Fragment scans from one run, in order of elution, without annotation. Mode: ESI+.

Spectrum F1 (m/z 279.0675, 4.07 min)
m/z | intensidade
:-: | :-:
121.101 | 4316
125.100 | 4108
133.080 | 3700
135.058 | 3561
136.943 | 3219
137.967 | 3629
162.974 | 3357
190.097 | 3768
194.913 | 3289
195.106 | 3493
201.923 | 3493
214.942 | 3561
221.081 | 3493
221.937 | 3289
229.928 | 4040
260.160 | 4108
277.174 | 9999
277.214 | 5686

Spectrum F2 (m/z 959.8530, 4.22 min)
m/z | intensidade
:-: | :-:
254.127 | 8687
347.265 | 7212
410.221 | 9019
538.781 | 8855
560.238 | 8034
753.025 | 7049
757.609 | 9182
779.655 | 9019
819.267 | 9182
823.694 | 9999
828.036 | 8361
832.578 | 7049
848.036 | 7544
886.647 | 8687
887.548 | 6885
889.809 | 6885
895.798 | 7544
897.735 | 8197

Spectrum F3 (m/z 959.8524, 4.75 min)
m/z | intensidade
:-: | :-:
287.722 | 7320
468.073 | 7501
563.352 | 9282
579.218 | 8392
595.207 | 7856
683.779 | 8033
759.857 | 8569
777.172 | 9282
833.976 | 8033
846.552 | 7679
856.205 | 7501
861.800 | 8750
862.858 | 7501
877.501 | 9999
879.147 | 8214
886.338 | 8392
899.203 | 9463
907.003 | 7679

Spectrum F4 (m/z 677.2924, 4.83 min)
m/z | intensidade
:-: | :-:
277.085 | 8117
353.228 | 9999
362.910 | 5296
447.323 | 5296
515.319 | 9060
519.827 | 5296
536.168 | 5296
567.327 | 5647
574.323 | 6822
583.028 | 7293
595.450 | 5296
615.274 | 6942
631.645 | 5647
631.870 | 5411
632.225 | 5532
639.745 | 6355
649.224 | 6470
652.978 | 6119

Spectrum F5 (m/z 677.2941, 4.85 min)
m/z | intensidade
:-: | :-:
229.198 | 9999
331.299 | 8101
342.154 | 8448
345.162 | 8271
347.169 | 8788
524.731 | 8101
540.001 | 8101
561.761 | 8965
569.815 | 9652
583.206 | 9135
597.151 | 8448
604.401 | 8618
615.333 | 9305
630.855 | 8448
633.863 | 8271
641.806 | 8788
643.247 | 8965
658.794 | 8448

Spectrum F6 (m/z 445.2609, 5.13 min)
m/z | intensidade
:-: | :-:
131.012 | 6860
152.074 | 6049
205.125 | 5582
243.934 | 5582
321.968 | 6049
336.899 | 5582
347.922 | 6282
358.150 | 8721
370.879 | 9999
376.680 | 5466
382.369 | 5816
382.900 | 6627
398.835 | 5699
401.846 | 5582
424.179 | 8721
426.875 | 5699
434.339 | 5699
442.196 | 8259

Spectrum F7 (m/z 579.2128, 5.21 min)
m/z | intensidade
:-: | :-:
127.087 | 3018
165.083 | 3018
279.822 | 3018
300.888 | 2544
353.270 | 9999
354.270 | 4854
355.294 | 2544
371.882 | 2603
447.281 | 2603
450.812 | 2899
468.952 | 2899
495.309 | 2603
496.683 | 3135
514.802 | 2662
536.409 | 2662
541.140 | 3018
574.495 | 2840
577.395 | 2603

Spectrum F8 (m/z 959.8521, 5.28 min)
m/z | intensidade
:-: | :-:
169.125 | 7760
355.267 | 9481
634.299 | 8970
771.268 | 8279
781.184 | 9999
782.035 | 8970
797.693 | 8624
833.773 | 7760
836.195 | 8279
844.614 | 8970
873.932 | 8451
878.446 | 8451
886.742 | 9142
887.952 | 9653
901.700 | 8451
916.276 | 7933
946.717 | 7933
947.642 | 7933

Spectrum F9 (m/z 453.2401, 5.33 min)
m/z | intensidade
:-: | :-:
137.138 | 7324
215.123 | 7186
235.069 | 6903
260.130 | 8168
308.864 | 7607
339.854 | 7186
344.910 | 6903
374.917 | 6903
387.352 | 7607
390.883 | 9999
392.824 | 7041
404.897 | 7463
405.826 | 7607
415.032 | 6903
421.852 | 7885
430.197 | 8168
432.027 | 7324
445.675 | 7041

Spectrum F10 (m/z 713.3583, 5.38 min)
m/z | intensidade
:-: | :-:
200.119 | 9671
205.100 | 9504
216.020 | 7215
226.946 | 9015
288.935 | 9343
407.195 | 7870
535.754 | 8359
582.557 | 8687
600.785 | 7215
623.751 | 7215
628.682 | 8848
636.764 | 9343
646.210 | 7542
647.785 | 9999
663.800 | 9015
693.343 | 8359
694.119 | 9671
699.436 | 8687

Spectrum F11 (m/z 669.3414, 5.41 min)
m/z | intensidade
:-: | :-:
181.988 | 7377
319.164 | 9999
366.921 | 8688
461.179 | 7867
495.561 | 7536
502.931 | 8847
537.313 | 8522
579.267 | 7536
583.735 | 9343
585.227 | 7867
589.076 | 7536
595.907 | 7701
601.928 | 7867
608.716 | 8191
612.720 | 9178
620.791 | 7867
623.324 | 8191
630.725 | 8688

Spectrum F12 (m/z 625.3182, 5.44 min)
m/z | intensidade
:-: | :-:
135.002 | 5262
199.098 | 5131
236.209 | 5393
308.333 | 5262
371.165 | 5920
407.854 | 6841
417.778 | 5262
442.026 | 5658
503.194 | 5000
506.190 | 6579
536.233 | 5131
542.785 | 9999
544.070 | 5000
546.115 | 5658
546.217 | 5262
554.698 | 4734
581.280 | 5920
601.147 | 5262

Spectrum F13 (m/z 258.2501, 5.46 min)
m/z | intensidade
:-: | :-:
61.042 | 6023
91.068 | 5269
113.062 | 5594
138.140 | 5376
146.105 | 5269
161.059 | 5594
164.166 | 5808
189.166 | 9999
193.166 | 6776
214.927 | 6237
217.931 | 4948
218.090 | 5162
218.903 | 4948
222.931 | 6562
230.252 | 5269
234.947 | 8069
253.147 | 5487
256.268 | 9785

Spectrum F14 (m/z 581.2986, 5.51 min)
m/z | intensidade
:-: | :-:
82.011 | 6903
135.053 | 6341
175.946 | 6622
226.959 | 7043
231.997 | 6903
242.919 | 6622
303.157 | 7749
445.397 | 7183
484.282 | 6622
485.510 | 7183
523.250 | 7328
523.819 | 6482
534.612 | 8311
536.750 | 6903
537.811 | 6622
547.800 | 6341
579.204 | 8170
579.295 | 9999

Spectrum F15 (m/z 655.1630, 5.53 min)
m/z | intensidade
:-: | :-:
507.209 | 4497
523.189 | 7396
533.229 | 3372
539.225 | 8401
540.227 | 5089
550.217 | 4318
551.230 | 6743
552.231 | 4850
553.205 | 4675
554.206 | 3313
568.232 | 9999
569.239 | 5324
570.232 | 4379
576.242 | 4140
596.480 | 4083
613.444 | 3787
653.226 | 6743
653.268 | 4910

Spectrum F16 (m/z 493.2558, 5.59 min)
m/z | intensidade
:-: | :-:
198.214 | 3567
226.954 | 3497
232.097 | 3778
259.118 | 3427
287.155 | 3357
288.929 | 9999
366.177 | 3287
376.039 | 3708
378.881 | 5593
411.229 | 3845
413.250 | 3427
432.316 | 3638
446.187 | 4964
449.848 | 3567
452.122 | 3497
454.432 | 3708
461.537 | 3357
463.725 | 3778

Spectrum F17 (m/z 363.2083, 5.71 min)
m/z | intensidade
:-: | :-:
121.063 | 3759
126.028 | 5104
136.121 | 3048
154.101 | 3475
158.964 | 3262
214.084 | 3759
222.887 | 3827
223.803 | 3262
226.953 | 4536
247.294 | 3262
295.940 | 3331
311.072 | 3827
316.031 | 3546
319.395 | 3262
324.911 | 4183
339.920 | 3827
349.163 | 3331
361.235 | 9999

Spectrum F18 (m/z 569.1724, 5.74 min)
m/z | intensidade
:-: | :-:
239.056 | 5590
305.171 | 5801
308.099 | 6017
320.844 | 4943
362.931 | 5051
401.180 | 6772
429.049 | 5267
467.083 | 6983
485.799 | 5694
508.983 | 5267
523.232 | 5590
525.218 | 9563
525.707 | 4943
539.039 | 5159
554.204 | 9886
555.208 | 9999
566.313 | 5051
567.337 | 5159

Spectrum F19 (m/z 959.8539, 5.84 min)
m/z | intensidade
:-: | :-:
193.086 | 8037
278.210 | 7858
387.136 | 8212
422.863 | 9999
707.191 | 9639
738.712 | 8926
797.176 | 7858
805.278 | 9105
826.450 | 8037
837.842 | 7858
839.808 | 8037
842.648 | 9105
875.151 | 8751
885.847 | 8926
899.800 | 9105
912.785 | 8212
927.421 | 8212
930.867 | 8571

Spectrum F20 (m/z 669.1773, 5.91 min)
m/z | intensidade
:-: | :-:
523.199 | 4563
524.205 | 3955
525.210 | 5057
533.222 | 3003
534.231 | 3422
539.220 | 5818
540.231 | 5287
541.297 | 2320
551.236 | 2738
552.226 | 3080
553.230 | 4412
554.214 | 2547
568.233 | 9999
569.233 | 2929
582.241 | 2701
596.215 | 2282
607.248 | 3308
609.261 | 2587

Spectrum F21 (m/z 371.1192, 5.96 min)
m/z | intensidade
:-: | :-:
111.081 | 6911
231.098 | 6787
252.072 | 5675
269.092 | 6171
274.032 | 6047
278.911 | 5551
296.094 | 7651
304.142 | 6787
317.115 | 5923
328.855 | 5799
332.108 | 7527
335.096 | 6539
339.934 | 5431
345.101 | 9999
345.880 | 5675
356.886 | 6047
369.248 | 6415
369.293 | 8511

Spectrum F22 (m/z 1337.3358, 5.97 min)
m/z | intensidade
:-: | :-:
503.020 | 691
551.239 | 576
570.248 | 641
597.268 | 592
655.254 | 707
669.256 | 9999
670.258 | 3979
671.266 | 1382
730.754 | 757
788.500 | 674
941.134 | 740
1111.102 | 674
1120.323 | 658
1168.786 | 691
1214.816 | 724
1234.305 | 822
1239.380 | 789
1291.606 | 592

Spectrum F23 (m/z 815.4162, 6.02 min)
m/z | intensidade
:-: | :-:
190.822 | 8569
321.143 | 7456
327.164 | 8251
528.183 | 7456
551.785 | 7298
567.412 | 7774
612.246 | 7456
626.692 | 7615
655.788 | 9204
660.219 | 8092
706.365 | 7615
718.515 | 9522
731.253 | 7774
737.862 | 7774
739.739 | 8092
742.270 | 8092
771.345 | 9999
806.147 | 7456

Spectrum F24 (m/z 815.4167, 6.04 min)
m/z | intensidade
:-: | :-:
187.150 | 7693
213.165 | 9999
243.947 | 7693
361.277 | 8846
371.157 | 7886
372.247 | 7693
384.134 | 8654
420.072 | 8654
592.394 | 8078
631.155 | 8846
658.008 | 8078
667.169 | 8654
693.516 | 8078
704.705 | 7886
729.388 | 8078
734.768 | 8846
771.362 | 8270
813.567 | 8270

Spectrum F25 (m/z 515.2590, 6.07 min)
m/z | intensidade
:-: | :-:
264.855 | 6031
313.172 | 6986
338.842 | 9999
339.857 | 7936
351.138 | 8573
371.165 | 6510
372.973 | 6192
385.994 | 7461
403.284 | 7936
411.807 | 7304
414.850 | 6667
416.262 | 6510
449.241 | 7304
454.127 | 7461
499.250 | 6510
503.248 | 7461
512.321 | 6349
513.365 | 8573

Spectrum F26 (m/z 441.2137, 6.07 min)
m/z | intensidade
:-: | :-:
277.095 | 6208
312.872 | 7243
313.179 | 9142
321.119 | 6898
351.880 | 6380
356.939 | 8624
367.420 | 9999
372.171 | 6380
379.894 | 8106
411.024 | 8969
415.016 | 6380
423.019 | 7243
426.325 | 6553
430.292 | 8624
434.169 | 6208
438.755 | 6898
439.169 | 7589
439.256 | 7416

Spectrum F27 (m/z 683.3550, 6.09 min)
m/z | intensidade
:-: | :-:
158.057 | 8500
164.079 | 7000
243.120 | 6664
332.957 | 7667
419.230 | 6499
429.928 | 7331
481.806 | 9999
530.726 | 7331
574.227 | 8996
594.294 | 7998
595.800 | 7000
598.670 | 9332
599.249 | 7000
628.697 | 6664
635.452 | 7331
650.092 | 7667
650.325 | 7833
675.275 | 8500

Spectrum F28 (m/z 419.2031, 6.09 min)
m/z | intensidade
:-: | :-:
133.082 | 7182
146.095 | 7465
155.098 | 7747
204.880 | 5773
293.248 | 8590
314.878 | 6056
322.793 | 6760
331.183 | 5917
342.884 | 6195
345.173 | 6478
350.893 | 6056
351.387 | 6339
354.191 | 7043
368.115 | 8873
388.167 | 7603
400.005 | 6621
416.229 | 9999
416.751 | 6621

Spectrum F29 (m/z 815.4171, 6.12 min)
m/z | intensidade
:-: | :-:
107.971 | 4947
528.741 | 5874
576.719 | 5052
594.750 | 8348
644.718 | 5979
677.739 | 5359
686.775 | 5671
698.693 | 5156
699.693 | 7729
710.014 | 4947
712.073 | 4947
715.253 | 5052
733.693 | 5156
740.226 | 5463
758.819 | 5052
796.568 | 5567
802.308 | 6286
811.566 | 9999

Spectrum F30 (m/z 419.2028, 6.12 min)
m/z | intensidade
:-: | :-:
165.093 | 2217
177.113 | 1945
227.060 | 1809
270.138 | 2896
275.173 | 2896
276.201 | 2217
302.894 | 2262
328.926 | 2534
341.274 | 1855
345.194 | 1855
357.352 | 2036
376.730 | 1990
381.112 | 2171
403.259 | 2171
405.697 | 1945
416.245 | 9999
416.744 | 1900
417.248 | 4885

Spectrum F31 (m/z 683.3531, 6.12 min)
m/z | intensidade
:-: | :-:
73.000 | 5653
298.944 | 7536
331.172 | 5795
365.438 | 5941
430.262 | 5507
517.877 | 6521
550.201 | 9999
582.201 | 6233
592.238 | 6233
594.842 | 7970
597.330 | 6375
612.265 | 6667
634.093 | 6233
642.047 | 6375
659.933 | 9277
667.281 | 6955
680.105 | 7390
681.405 | 5795

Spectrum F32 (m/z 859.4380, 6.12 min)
m/z | intensidade
:-: | :-:
288.918 | 7818
470.189 | 7818
502.233 | 7092
507.291 | 7270
515.325 | 8361
548.358 | 7818
552.210 | 8361
575.114 | 7818
590.858 | 8361
640.761 | 7092
661.437 | 7270
670.818 | 9269
727.775 | 8183
758.962 | 7635
776.422 | 8904
778.748 | 9999
795.736 | 7453
839.039 | 8726

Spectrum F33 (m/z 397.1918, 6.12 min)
m/z | intensidade
:-: | :-:
133.993 | 3936
223.059 | 4575
243.987 | 5320
255.047 | 4468
268.221 | 4575
271.146 | 4150
288.931 | 4788
317.033 | 4257
321.250 | 4257
329.656 | 4788
340.073 | 4043
354.105 | 4257
366.916 | 6915
367.008 | 4361
394.231 | 9999
394.340 | 6809
394.739 | 9892
395.317 | 5213

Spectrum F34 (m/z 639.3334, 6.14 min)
m/z | intensidade
:-: | :-:
144.101 | 6206
184.110 | 5978
187.093 | 6206
323.230 | 7010
394.744 | 6322
421.358 | 5402
422.225 | 5978
456.280 | 5746
495.269 | 7010
531.235 | 5402
536.237 | 9999
540.243 | 8623
579.238 | 5746
584.577 | 5518
628.388 | 5862
637.349 | 5862
637.394 | 8047
637.668 | 6322

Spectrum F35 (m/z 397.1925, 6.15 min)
m/z | intensidade
:-: | :-:
165.091 | 4435
171.064 | 4002
199.093 | 3912
210.125 | 4522
243.124 | 3912
265.121 | 5044
299.165 | 4002
304.094 | 4175
312.376 | 4522
349.134 | 4002
367.890 | 5740
378.309 | 4348
387.932 | 4435
391.075 | 4262
393.120 | 4002
394.230 | 6958
394.734 | 9999
395.228 | 9741

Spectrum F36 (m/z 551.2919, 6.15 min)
m/z | intensidade
:-: | :-:
145.075 | 8946
157.083 | 9999
158.110 | 9648
194.972 | 7719
246.944 | 8245
289.132 | 7543
411.831 | 8245
417.258 | 8596
421.146 | 7017
429.891 | 9648
440.467 | 8771
465.253 | 7017
508.804 | 7719
518.191 | 7192
522.213 | 9122
533.274 | 7894
540.728 | 7017
546.729 | 7192

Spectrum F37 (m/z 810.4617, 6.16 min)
m/z | intensidade
:-: | :-:
133.089 | 8653
136.001 | 8843
136.101 | 7497
187.153 | 9611
203.081 | 9421
259.034 | 8843
322.065 | 7691
433.340 | 7691
489.263 | 8653
538.222 | 7691
540.302 | 7885
632.752 | 9421
640.103 | 8265
654.750 | 9421
715.361 | 8265
752.807 | 8455
766.875 | 9999
771.684 | 8455

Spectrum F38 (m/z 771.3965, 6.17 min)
m/z | intensidade
:-: | :-:
767.535 | 9999
768.540 | 6184

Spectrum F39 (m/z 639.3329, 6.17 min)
m/z | intensidade
:-: | :-:
135.000 | 4789
287.146 | 5798
375.226 | 4369
405.330 | 4369
455.949 | 4957
479.211 | 4537
491.206 | 5882
502.231 | 5462
503.215 | 8487
534.219 | 5630
535.746 | 5042
537.276 | 4285
549.216 | 8907
549.871 | 4537
550.208 | 9999
552.263 | 4285
577.220 | 8487
621.274 | 4789

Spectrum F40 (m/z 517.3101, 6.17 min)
m/z | intensidade
:-: | :-:
252.149 | 9999
311.255 | 3445
312.672 | 3699
320.869 | 3530
372.205 | 3445
384.029 | 3194
404.168 | 3362
404.845 | 4285
427.217 | 4959
429.834 | 4204
432.831 | 3194
449.765 | 3445
452.725 | 4034
480.201 | 3699
499.380 | 3782
501.174 | 3279
515.320 | 7986
515.397 | 4793

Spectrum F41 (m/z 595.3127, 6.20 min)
m/z | intensidade
:-: | :-:
97.077 | 6469
172.086 | 7055
244.130 | 6909
262.109 | 7204
271.154 | 8674
312.081 | 6760
336.884 | 7055
402.956 | 6760
434.912 | 6760
456.841 | 6615
469.243 | 9999
481.304 | 6469
500.024 | 6615
509.268 | 7349
524.822 | 6469
537.304 | 6615
592.719 | 6909
593.305 | 6320

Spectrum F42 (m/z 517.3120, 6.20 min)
m/z | intensidade
:-: | :-:
176.147 | 3189
207.100 | 3705
226.949 | 3535
359.180 | 3448
373.339 | 4222
412.377 | 4395
421.660 | 3621
437.416 | 2241
437.460 | 3189
455.195 | 4913
455.298 | 3621
470.833 | 3621
473.039 | 3967
485.269 | 4654
485.321 | 3103
515.326 | 9999

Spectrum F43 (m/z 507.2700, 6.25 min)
m/z | intensidade
:-: | :-:
141.018 | 5712
155.982 | 6351
171.062 | 6029
199.095 | 6351
216.090 | 5712
234.993 | 6985
261.136 | 6190
327.078 | 6985
328.202 | 7302
353.237 | 6668
382.186 | 6029
407.102 | 7458
421.227 | 8092
441.311 | 7619
444.809 | 6029
500.336 | 9048
505.317 | 6668
505.348 | 9999

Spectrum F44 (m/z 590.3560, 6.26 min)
m/z | intensidade
:-: | :-:
131.074 | 4777
135.083 | 4160
155.111 | 3806
214.122 | 4248
261.126 | 4336
263.125 | 3894
292.233 | 3806
303.154 | 3715
309.228 | 3715
438.168 | 4514
450.165 | 3982
509.264 | 5400
531.675 | 5043
537.958 | 3806
545.319 | 3806
573.403 | 9999
574.409 | 8847
581.218 | 4160

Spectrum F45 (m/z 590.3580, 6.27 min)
m/z | intensidade
:-: | :-:
171.066 | 3425
186.087 | 2037
247.197 | 1991
258.176 | 2037
265.143 | 2084
304.139 | 2176
351.052 | 1898
364.937 | 3147
403.224 | 2176
444.994 | 2221
446.684 | 2268
447.262 | 3379
451.513 | 1944
454.292 | 2268
481.081 | 2176
509.278 | 2268
573.398 | 9999
574.398 | 3796

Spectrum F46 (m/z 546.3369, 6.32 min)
m/z | intensidade
:-: | :-:
115.963 | 2163
129.960 | 2403
133.083 | 3557
141.092 | 1922
147.089 | 2595
163.112 | 1922
165.085 | 2115
247.213 | 4135
287.165 | 3269
291.240 | 2500
303.147 | 2500
403.221 | 3413
411.218 | 2068
481.793 | 2115
529.371 | 9999
543.206 | 1971
544.148 | 2212
544.406 | 2163

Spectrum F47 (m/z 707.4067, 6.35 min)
m/z | intensidade
:-: | :-:
135.081 | 5247
149.101 | 5047
235.949 | 4752
263.160 | 4455
291.237 | 5741
292.243 | 4255
366.261 | 4455
413.221 | 4255
427.060 | 4752
441.323 | 4455
528.467 | 4949
639.402 | 6432
640.425 | 9999
656.293 | 5148
676.388 | 5047
684.779 | 5148
704.551 | 4553
705.480 | 8612

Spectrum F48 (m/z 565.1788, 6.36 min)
m/z | intensidade
:-: | :-:
232.185 | 1788
282.288 | 1862
319.192 | 2482
357.947 | 1679
394.224 | 1752
397.056 | 1679
450.194 | 1935
492.190 | 1825
493.264 | 1970
508.241 | 1679
519.234 | 2664
521.218 | 6462
522.223 | 3979
523.214 | 3065
536.239 | 2080
537.244 | 3869
550.223 | 9999
551.218 | 5183

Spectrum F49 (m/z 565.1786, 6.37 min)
m/z | intensidade
:-: | :-:
158.973 | 1910
430.915 | 2396
433.203 | 2022
451.255 | 2360
463.207 | 4642
475.250 | 2321
477.220 | 2584
491.203 | 2808
493.436 | 2172
521.221 | 5990
522.225 | 4156
523.252 | 2022
537.252 | 3219
538.258 | 3070
547.227 | 3482
550.225 | 9999
551.219 | 6627
562.389 | 4229

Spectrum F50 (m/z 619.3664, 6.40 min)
m/z | intensidade
:-: | :-:
147.088 | 3315
165.093 | 4055
291.229 | 5143
317.147 | 2913
342.884 | 2800
343.127 | 2971
369.778 | 3656
468.319 | 2913
494.290 | 2800
494.835 | 2913
504.355 | 3199
515.796 | 2858
535.432 | 3827
551.359 | 2971
552.363 | 3714
554.801 | 2913
616.506 | 2913
617.413 | 9999

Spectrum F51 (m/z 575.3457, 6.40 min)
m/z | intensidade
:-: | :-:
119.137 | 3997
165.095 | 3377
177.116 | 6825
178.115 | 3724
178.136 | 3239
209.123 | 4620
235.132 | 5379
247.216 | 4344
249.229 | 3997
291.235 | 5999
323.187 | 4620
335.251 | 4482
342.885 | 3309
415.823 | 3653
415.953 | 3586
470.829 | 3586
534.271 | 3862
573.400 | 9999

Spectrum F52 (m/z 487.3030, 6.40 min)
m/z | intensidade
:-: | :-:
121.069 | 6169
133.094 | 2635
149.101 | 3533
164.080 | 2635
165.095 | 4311
177.115 | 4970
235.133 | 2635
247.206 | 3714
253.141 | 2694
309.214 | 2694
327.218 | 2575
359.208 | 9999
373.162 | 2755
386.901 | 2755
438.026 | 2694
462.286 | 2694
485.346 | 7547
485.589 | 2694

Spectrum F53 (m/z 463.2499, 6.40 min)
m/z | intensidade
:-: | :-:
123.047 | 5100
127.040 | 5598
133.085 | 4798
239.152 | 4899
255.156 | 5299
265.176 | 5100
367.187 | 4499
373.319 | 4899
375.893 | 4700
406.179 | 4899
408.956 | 5100
422.670 | 4899
423.661 | 6301
426.834 | 4798
431.280 | 9999
431.786 | 9901
449.148 | 4401
461.204 | 4798

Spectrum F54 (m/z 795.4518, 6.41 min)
m/z | intensidade
:-: | :-:
197.985 | 8886
313.161 | 7592
325.909 | 8886
345.154 | 7406
452.889 | 7220
460.375 | 7960
465.239 | 7592
593.945 | 7406
622.717 | 9259
630.150 | 9999
667.220 | 9259
667.457 | 9073
728.512 | 9999
734.816 | 7033
738.923 | 6852
745.843 | 8519
793.269 | 6666
793.531 | 8519

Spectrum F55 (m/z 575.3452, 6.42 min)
m/z | intensidade
:-: | :-:
133.087 | 4921
177.114 | 5600
191.020 | 1723
209.125 | 1968
253.151 | 4245
271.170 | 3200
291.237 | 4613
293.139 | 1723
434.301 | 1692
447.263 | 5353
448.262 | 3538
475.444 | 1846
485.357 | 2522
486.352 | 1723
507.330 | 2860
573.221 | 2276
573.402 | 9999
573.770 | 1723

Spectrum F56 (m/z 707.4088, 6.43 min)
m/z | intensidade
:-: | :-:
130.091 | 8818
191.114 | 6952
291.230 | 7120
301.220 | 8476
360.248 | 8818
372.231 | 9321
429.998 | 7630
461.837 | 8818
563.820 | 7630
576.753 | 9831
623.005 | 6952
633.768 | 7456
636.200 | 7456
639.416 | 9663
642.739 | 8643
662.806 | 6952
696.948 | 9153
705.502 | 9999

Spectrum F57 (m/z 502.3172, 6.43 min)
m/z | intensidade
:-: | :-:
191.108 | 2951
209.116 | 2710
221.141 | 4577
235.133 | 3432
251.146 | 3071
261.062 | 2832
288.154 | 2771
297.169 | 2771
320.862 | 2710
340.228 | 3012
359.207 | 9877
360.210 | 2832
416.822 | 2590
423.296 | 2529
434.023 | 2590
446.700 | 2771
485.345 | 9999
486.352 | 2710

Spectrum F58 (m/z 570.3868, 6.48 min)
m/z | intensidade
:-: | :-:
133.090 | 5000
165.098 | 5000
177.131 | 4782
279.166 | 5434
300.898 | 4890
309.203 | 4890
315.299 | 5219
319.167 | 9999
355.939 | 5000
371.172 | 5434
447.247 | 6957
484.212 | 4782
495.210 | 5434
553.432 | 6410
554.429 | 7607
567.261 | 6523
568.271 | 7065
568.323 | 5434

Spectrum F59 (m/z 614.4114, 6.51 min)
m/z | intensidade
:-: | :-:
119.050 | 5431
133.086 | 8150
139.082 | 6174
158.992 | 5063
177.109 | 5310
207.054 | 5558
259.120 | 5063
292.223 | 6295
309.189 | 5558
356.288 | 5805
483.336 | 5310
490.350 | 5679
507.211 | 5679
569.296 | 5431
572.464 | 7655
584.966 | 5431
611.358 | 8645
612.369 | 9999

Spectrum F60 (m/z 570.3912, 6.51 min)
m/z | intensidade
:-: | :-:
133.087 | 5116
133.105 | 5116
134.092 | 4662
147.079 | 5229
149.142 | 5000
175.102 | 5341
177.014 | 5229
310.366 | 4775
322.868 | 5000
330.991 | 5000
371.239 | 6366
449.160 | 5570
468.443 | 5000
524.293 | 9999
531.399 | 6591
553.434 | 7729
567.253 | 6366
568.337 | 8183

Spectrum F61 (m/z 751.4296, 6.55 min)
m/z | intensidade
:-: | :-:
134.085 | 5860
135.056 | 5400
135.118 | 5746
293.217 | 5285
352.317 | 6203
353.213 | 6203
476.330 | 6203
513.215 | 9999
516.153 | 6317
533.131 | 5285
619.443 | 8158
626.528 | 5860
648.672 | 5517
672.756 | 7123
696.996 | 5400
740.005 | 5631
747.574 | 5860
748.770 | 5860

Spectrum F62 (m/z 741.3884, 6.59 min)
m/z | intensidade
:-: | :-:
175.136 | 7313
220.938 | 6121
227.129 | 6267
249.006 | 6121
300.912 | 6569
355.165 | 6121
450.346 | 6267
478.874 | 9999
517.415 | 6121
569.234 | 6715
570.589 | 5819
583.330 | 5819
608.258 | 6866
618.239 | 8208
623.710 | 6866
632.890 | 6715
665.935 | 5970
704.810 | 7313

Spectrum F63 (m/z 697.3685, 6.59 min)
m/z | intensidade
:-: | :-:
150.087 | 6479
214.005 | 6055
219.170 | 5774
226.954 | 8169
331.277 | 6479
424.905 | 5774
433.816 | 7040
469.318 | 7745
516.777 | 6055
524.288 | 8169
541.259 | 7464
563.243 | 9999
588.287 | 8870
599.254 | 7040
604.219 | 7604
612.339 | 6759
693.473 | 6055
695.251 | 9298

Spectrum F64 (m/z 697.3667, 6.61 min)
m/z | intensidade
:-: | :-:
132.986 | 5386
205.122 | 4871
215.131 | 6411
303.164 | 5257
352.287 | 7179
368.325 | 5643
389.195 | 5257
405.317 | 7051
435.231 | 6411
457.015 | 5643
505.070 | 5128
638.874 | 6154
655.324 | 5128
679.886 | 9999
688.722 | 4742
693.442 | 4742
694.375 | 4742
695.434 | 6669

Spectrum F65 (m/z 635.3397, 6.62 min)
m/z | intensidade
:-: | :-:
175.152 | 6664
291.233 | 5864
292.928 | 5864
303.185 | 6401
346.257 | 8134
367.225 | 5200
466.678 | 6132
484.764 | 5331
508.301 | 6132
531.326 | 5864
549.216 | 5331
554.303 | 5468
572.502 | 5864
593.712 | 6401
609.471 | 5864
617.445 | 6533
620.270 | 7065
621.275 | 9999

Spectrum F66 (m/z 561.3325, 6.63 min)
m/z | intensidade
:-: | :-:
222.931 | 7403
241.018 | 6789
248.212 | 7653
288.916 | 9999
297.891 | 6664
316.070 | 5926
350.906 | 5926
417.172 | 6539
417.346 | 7778
430.700 | 6789
445.472 | 7403
448.692 | 6789
475.240 | 6664
531.615 | 5926
531.693 | 6170
550.221 | 8022
550.715 | 6420
558.402 | 6170

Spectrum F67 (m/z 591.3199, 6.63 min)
m/z | intensidade
:-: | :-:
189.044 | 7498
200.105 | 6092
226.955 | 9374
291.230 | 7968
301.202 | 6092
309.795 | 6250
331.176 | 6250
350.209 | 6092
387.069 | 9219
415.291 | 6563
460.832 | 8123
475.886 | 6405
479.053 | 7188
497.592 | 7968
521.139 | 6563
547.367 | 7659
548.358 | 9999
573.407 | 8439

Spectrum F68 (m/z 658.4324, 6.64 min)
m/z | intensidade
:-: | :-:
161.125 | 2856
229.053 | 2685
353.094 | 2856
392.043 | 3828
451.217 | 2685
482.278 | 2971
504.247 | 2856
510.237 | 2629
528.737 | 2629
534.717 | 2856
539.256 | 3942
560.224 | 3086
602.518 | 3371
616.785 | 3257
637.541 | 2685
641.366 | 2741
655.381 | 3999
655.423 | 9999

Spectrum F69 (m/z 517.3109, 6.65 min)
m/z | intensidade
:-: | :-:
234.136 | 6249
313.058 | 7145
337.150 | 7499
371.157 | 6784
426.875 | 6430
446.384 | 6784
449.046 | 9107
454.152 | 6607
462.187 | 6249
472.882 | 9284
491.205 | 9999
495.170 | 7145
498.476 | 6784
506.095 | 6607
515.158 | 6784
515.294 | 6430
517.309 | 8752

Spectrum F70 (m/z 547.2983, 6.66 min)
m/z | intensidade
:-: | :-:
111.043 | 6843
142.067 | 8770
216.031 | 8246
278.103 | 8421
303.192 | 6843
359.376 | 8770
371.153 | 7897
408.814 | 7367
415.896 | 7548
420.781 | 8246
444.150 | 9999
465.243 | 6843
468.796 | 7192
502.782 | 8072
503.166 | 8952
529.375 | 8596
544.373 | 6843
545.367 | 7367

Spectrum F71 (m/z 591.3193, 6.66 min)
m/z | intensidade
:-: | :-:
133.089 | 7935
196.902 | 7616
227.123 | 8574
259.101 | 6350
308.154 | 9205
311.254 | 7616
361.272 | 8886
370.302 | 7304
422.842 | 6506
460.866 | 6666
475.926 | 6826
488.804 | 6350
490.804 | 7141
547.351 | 9999
552.295 | 6506
570.983 | 7460
579.332 | 8886
585.375 | 6666

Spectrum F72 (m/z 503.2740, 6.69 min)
m/z | intensidade
:-: | :-:
117.986 | 5348
121.063 | 7093
191.149 | 4882
230.103 | 5348
245.105 | 5348
319.139 | 5114
322.872 | 4765
332.855 | 5929
346.861 | 5580
359.213 | 9999
373.131 | 4882
398.180 | 4882
412.287 | 5694
420.210 | 4765
424.838 | 5114
426.833 | 4882
483.284 | 4765
501.362 | 8254

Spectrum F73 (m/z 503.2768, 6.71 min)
m/z | intensidade
:-: | :-:
174.029 | 6366
255.003 | 5758
270.295 | 6366
277.155 | 6818
287.165 | 7883
326.092 | 6517
339.090 | 6064
346.835 | 9999
352.291 | 6818
371.161 | 6366
380.161 | 6366
387.876 | 6974
394.158 | 7426
421.207 | 6818
423.182 | 6064
439.164 | 5909
470.289 | 6366
501.207 | 6064

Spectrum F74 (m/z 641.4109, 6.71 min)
m/z | intensidade
:-: | :-:
165.090 | 770
199.107 | 731
202.089 | 624
319.231 | 651
353.218 | 651
529.228 | 1248
547.235 | 1288
548.232 | 651
575.229 | 863
575.419 | 1182
576.273 | 637
592.215 | 677
622.111 | 637
622.277 | 810
628.263 | 637
639.278 | 9643
639.410 | 9999
641.417 | 983

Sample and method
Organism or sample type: Cyanobacteria
Acquired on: maXis
Preparation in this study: Cyanobacterial extracts fractionated in 96-well plates, analyzed by LC-ESI-qToF MS/MS on a maXis instrument.
Method: LC-ESI-qToF MS/MS, maXis
Study: Cyanobacteria
